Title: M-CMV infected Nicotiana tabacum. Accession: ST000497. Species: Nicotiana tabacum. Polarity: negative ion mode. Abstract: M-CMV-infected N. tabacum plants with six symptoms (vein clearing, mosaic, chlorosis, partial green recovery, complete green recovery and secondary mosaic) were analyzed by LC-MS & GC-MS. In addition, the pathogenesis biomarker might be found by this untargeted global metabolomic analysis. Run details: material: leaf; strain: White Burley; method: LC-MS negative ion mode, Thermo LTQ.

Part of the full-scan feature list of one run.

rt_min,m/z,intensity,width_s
4.96,518.4,9.1e2,8
4.96,462.5,7.4e2,4
4.97,591.3,1.4e3,7
4.97,581.5,8.9e2,8
4.97,755.8,8.1e2,5
4.97,691.2,6.4e2,7
4.97,702.7,6.2e2,4
4.97,598.6,6.1e2,8
4.97,537.1,5.9e2,5
4.98,236.2,1.8e3,3
4.98,379.3,1.1e3,3
4.98,860.7,8.8e2,5
4.98,206.3,7.9e2,9
4.98,670.6,7.5e2,8
4.98,391.0,7.0e2,7
4.98,567.2,6.9e2,6
4.98,656.7,6.5e2,4
4.98,620.6,6.0e2,5
4.98,404.3,5.7e2,4
4.99,229.0,2.9e3,51
4.99,551.2,2.7e3,2
4.99,526.9,1.1e3,4
4.99,550.4,1.0e3,5
4.99,220.3,9.0e2,12
4.99,563.3,8.2e2,8
4.99,566.3,7.3e2,3
4.99,742.7,6.1e2,3
4.99,595.5,4.5e3,2
4.99,188.3,3.7e3,3
4.99,557.4,2.2e3,6
4.99,593.4,2.0e3,2
4.99,712.8,9.4e2,9
4.99,487.3,9.1e2,3
4.99,806.5,8.0e2,16
4.99,625.4,8.0e2,10
4.99,617.4,6.7e2,3
4.99,656.5,6.1e2,3
4.99,834.3,5.7e2,4
5.00,559.5,1.2e3,9
5.00,588.3,1.1e3,4
5.00,579.4,8.2e2,6
5.00,589.3,8.1e2,9
5.00,602.4,7.2e2,6
5.00,599.6,6.3e2,4
5.01,88.3,3.6e3,5
5.01,671.5,2.5e3,3
5.01,321.2,2.4e3,2
5.01,144.2,1.8e3,5
5.01,457.4,1.3e3,3
5.01,142.3,1.1e3,17
5.01,624.8,8.8e2,4
5.01,482.4,8.5e2,3
5.02,309.3,4.6e3,3
5.02,583.3,1.3e3,5
5.02,352.3,1.0e3,7
5.02,610.7,1.0e3,5
5.02,821.1,8.1e2,6
5.02,752.6,7.6e2,8
5.02,787.5,5.9e2,3
5.02,296.4,5.7e2,5
5.03,250.3,4.5e3,3
5.03,665.2,2.5e3,4
5.03,527.4,1.9e3,4
5.03,541.3,1.3e3,6
5.03,543.4,1.1e3,7
5.03,224.2,9.1e2,11
5.03,585.4,8.4e2,10
5.03,545.2,8.1e2,10
5.03,724.4,7.6e2,5
5.03,795.6,6.8e2,6
5.03,833.1,6.3e2,2
5.03,686.5,6.3e2,3
5.03,379.8,2.4e3,3
5.03,443.2,1.8e3,3
5.03,420.6,1.5e3,6
5.03,378.4,1.4e3,2
5.03,386.3,1.1e3,5
5.03,664.5,1.1e3,3
5.03,360.4,8.7e2,2
5.03,549.5,8.5e2,9
5.03,672.6,8.1e2,7
5.03,465.3,7.6e2,5
5.03,426.6,7.1e2,6
5.03,734.7,5.9e2,4
5.04,365.3,4.4e3,2
5.04,428.9,4.1e3,2
5.04,381.2,4.0e3,2
5.04,474.7,2.7e3,2
5.04,235.2,2.5e3,2
5.04,413.1,2.3e3,2
5.04,221.2,2.1e3,3
5.04,653.4,1.7e3,4
5.04,88.0,1.4e3,3
5.04,707.5,1.2e3,5
5.04,400.3,9.6e2,6
5.04,942.6,9.6e2,2
5.04,718.7,9.4e2,5
5.04,833.7,9.3e2,3
5.04,422.2,9.0e2,2
5.04,491.5,8.7e2,2
5.04,384.4,8.5e2,8
5.04,625.2,7.7e2,13
5.04,450.3,7.0e2,6
5.04,330.2,6.9e2,8
5.04,388.5,6.7e2,8
5.04,790.5,6.1e2,4
5.04,804.5,6.0e2,4
5.05,605.3,3.5e3,2
5.05,442.8,1.8e3,3
5.05,287.2,1.8e3,3
5.05,573.2,1.6e3,4
5.05,378.9,1.2e3,7
5.05,571.2,9.9e2,19
5.05,725.6,8.7e2,4
5.05,732.9,7.7e2,5
5.05,565.2,7.4e2,21
5.05,406.4,6.4e2,7
5.05,493.0,6.2e2,4
5.06,629.3,3.6e3,2
5.06,569.1,2.7e3,2
5.06,223.2,2.5e3,3
5.06,421.3,1.5e3,5
5.06,938.8,1.1e3,6
5.06,405.2,9.3e2,5
5.06,110.1,6.4e2,34
5.06,590.4,6.4e2,5
5.07,523.3,4.7e3,2
5.07,651.5,3.2e3,6
5.07,280.4,3.1e3,3
5.07,663.3,1.4e3,6
5.07,598.8,1.4e3,3
5.07,247.2,1.1e3,6
5.07,597.5,1.0e3,2
5.07,936.5,8.9e2,7
5.07,654.3,8.5e2,8
5.07,441.3,8.3e2,6
5.07,547.4,6.6e2,6
5.07,546.3,6.0e2,15
5.07,858.7,1.1e3,5
5.07,872.9,1.0e3,6
5.07,721.8,9.5e2,5
5.07,673.4,8.6e2,9
5.07,261.2,6.0e2,5
5.08,482.3,1.4e3,2
5.08,862.5,1.0e3,4
5.08,762.6,9.7e2,12
5.08,694.7,8.1e2,7
5.08,775.5,8.1e2,3
5.08,692.4,7.6e2,6
5.08,685.4,7.5e2,7
5.08,588.8,6.6e2,3
5.09,593.1,2.3e3,3
5.09,696.4,2.1e3,7
5.09,481.4,1.7e3,3
5.09,581.1,1.5e3,4
5.09,695.4,9.1e2,7
5.09,414.4,8.5e2,11
5.09,650.5,7.2e2,8
5.09,479.3,6.2e2,5
5.09,670.7,6.0e2,5
5.10,437.3,3.7e3,2
5.10,433.4,2.9e3,2
5.10,400.7,2.3e3,4
5.10,144.3,2.2e3,19
5.10,580.4,2.0e3,4
5.10,396.4,1.6e3,5
5.10,652.5,1.4e3,5
5.10,737.3,1.2e3,8
5.10,611.1,1.2e3,4
5.10,469.4,1.1e3,7
5.10,286.5,9.6e2,8
5.10,514.5,8.8e2,3
5.10,350.5,7.0e2,10
5.10,816.8,7.0e2,5
5.10,773.2,6.8e2,5
5.10,529.4,6.3e2,12
5.10,404.5,6.0e2,2
5.11,335.2,3.6e3,5
5.11,791.5,2.4e3,3
5.11,579.2,2.0e3,3
5.11,336.3,1.4e3,4
5.11,545.4,1.2e3,8
5.11,352.5,1.1e3,11
5.11,392.5,1.0e3,8
5.11,757.4,7.6e2,7
5.11,274.3,6.6e2,4
5.11,465.5,6.1e2,3
5.11,678.7,5.7e2,5
5.12,797.2,7.9e2,2
5.12,418.5,7.5e2,5
5.12,238.4,7.1e2,4
5.12,693.5,7.1e2,9
5.12,626.5,6.5e2,3
5.12,831.3,6.3e2,2
5.12,586.5,5.7e2,6
5.12,322.3,3.6e3,2
5.12,237.2,1.6e3,2
5.12,638.8,9.9e2,4
5.12,364.7,9.2e2,3
5.12,476.6,7.7e2,3
